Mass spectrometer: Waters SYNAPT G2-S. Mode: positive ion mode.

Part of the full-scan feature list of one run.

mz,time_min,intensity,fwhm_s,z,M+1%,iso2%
514.875,9.96,5.3e2,33,-,-,-
489.193,9.96,4.3e2,40,-,-,-
304.300,9.96,4.3e2,145,-,-,-
327.249,9.96,4.1e2,33,-,-,-
718.836,9.96,4.1e2,33,-,-,-
328.108,9.96,3.9e2,35,-,-,-
150.977,9.96,3.8e2,37,-,-,-
133.085,9.96,3.4e2,21,-,-,-
271.114,9.96,2.9e2,36,-,-,-
152.082,9.96,2.7e2,21,-,-,-
621.270,9.96,2.3e2,20,-,-,-
361.146,10.04,1.4e3,241,-,-,-
301.162,10.04,1.1e3,217,-,-,-
243.120,10.04,9.8e2,238,-,-,-
271.188,10.04,9.5e2,149,-,-,-
472.810,10.04,5.7e2,20,-,-,-
336.837,10.04,5.2e2,89,-,-,-
305.155,10.04,5.0e2,80,-,-,-
201.108,10.04,4.2e2,25,-,-,-
172.153,10.04,3.6e2,28,-,-,-
284.331,10.04,3.1e2,28,-,-,-
175.124,10.04,2.3e2,40,-,-,-
261.130,10.10,1.2e3,89,-,-,-
289.125,10.10,8.2e2,68,-,-,-
377.209,10.10,4.8e2,23,-,-,-
167.080,10.10,4.7e2,116,-,-,-
137.071,10.10,4.6e2,77,-,-,-
719.523,10.10,3.4e2,25,-,-,-
540.796,10.10,3.2e2,60,-,-,-
308.207,10.10,3.1e2,56,-,-,-
285.200,10.10,2.9e2,28,-,-,-
126.087,10.10,2.8e2,33,-,-,-
236.999,10.10,2.7e2,45,-,-,-
776.792,10.10,2.6e2,157,-,-,-
207.097,10.10,2.5e2,40,-,-,-
284.294,10.16,1.4e3,33,-,-,-
326.377,10.16,8.8e2,61,-,-,-
331.209,10.16,7.7e2,253,-,-,-
259.115,10.16,4.8e2,105,-,-,-
465.318,10.16,4.7e2,25,-,-,-
455.332,10.16,4.3e2,36,-,-,-
240.004,10.16,3.9e2,48,-,-,-
221.075,10.16,3.4e2,28,-,-,-
349.180,10.16,3.0e2,53,-,-,-
190.133,10.16,2.9e2,65,-,-,-
118.066,10.16,2.6e2,36,-,-,-
191.029,10.16,2.1e2,28,-,-,-
515.390,10.24,7.1e2,20,-,-,-
216.128,10.24,6.6e2,101,-,-,-
168.114,10.24,3.2e2,32,-,-,-
184.112,10.24,2.9e2,36,-,-,-
149.107,10.24,2.8e2,32,-,-,-
204.124,10.24,2.7e2,33,-,-,-
495.338,10.30,2.6e3,23,-,-,-
427.338,10.30,2.3e3,16,-,-,-
471.364,10.30,1.8e3,16,-,-,-
339.286,10.30,1.4e3,13,-,-,-
239.089,10.30,6.2e2,149,-,-,-
318.123,10.30,5.0e2,60,-,-,-
734.809,10.30,4.9e2,32,-,-,-
634.873,10.30,4.3e2,160,-,-,-
343.134,10.30,4.2e2,36,-,-,-
427.206,10.30,4.1e2,32,-,-,-
287.146,10.30,4.0e2,61,-,-,-
134.071,10.30,3.9e2,236,-,-,-
770.850,10.30,3.9e2,49,-,-,-
361.246,10.30,3.2e2,33,-,-,-
174.082,10.38,6.6e2,121,-,-,-
150.977,10.38,5.3e2,56,-,-,-
157.084,10.38,5.0e2,125,-,-,-
329.192,10.38,4.2e2,73,-,-,-
161.108,10.38,3.8e2,41,-,-,-
376.218,10.38,3.1e2,132,-,-,-
113.964,10.38,2.8e2,60,-,-,-
257.099,10.38,2.7e2,33,-,-,-
315.177,10.43,1.0e3,193,-,-,-
478.835,10.43,4.9e2,176,-,-,-
303.104,10.43,4.5e2,157,-,-,-
270.977,10.43,4.3e2,73,-,-,-
398.239,10.43,4.0e2,56,-,-,-
656.792,10.43,2.8e2,28,-,-,-
273.167,10.51,2.7e3,241,-,-,-
524.358,10.51,2.1e3,15,-,-,-
273.094,10.51,1.7e3,245,-,-,-
245.099,10.51,1.1e3,216,-,-,-
182.058,10.51,6.0e2,133,-,-,-
402.357,10.51,4.5e2,161,-,-,-
786.820,10.51,3.9e2,79,-,-,-
504.843,10.51,3.2e2,88,-,-,-
792.762,10.51,2.9e2,25,-,-,-
691.511,10.51,2.9e2,23,-,-,-
150.092,10.51,2.4e2,28,-,-,-
677.453,10.57,6.8e2,48,-,-,-
175.132,10.57,6.6e2,81,-,-,-
598.832,10.57,4.6e2,89,-,-,-
708.807,10.57,4.3e2,89,-,-,-
273.131,10.57,4.2e2,68,-,-,-
167.118,10.57,3.4e2,140,-,-,-
133.077,10.57,3.2e2,125,-,-,-
343.171,10.57,3.2e2,93,-,-,-
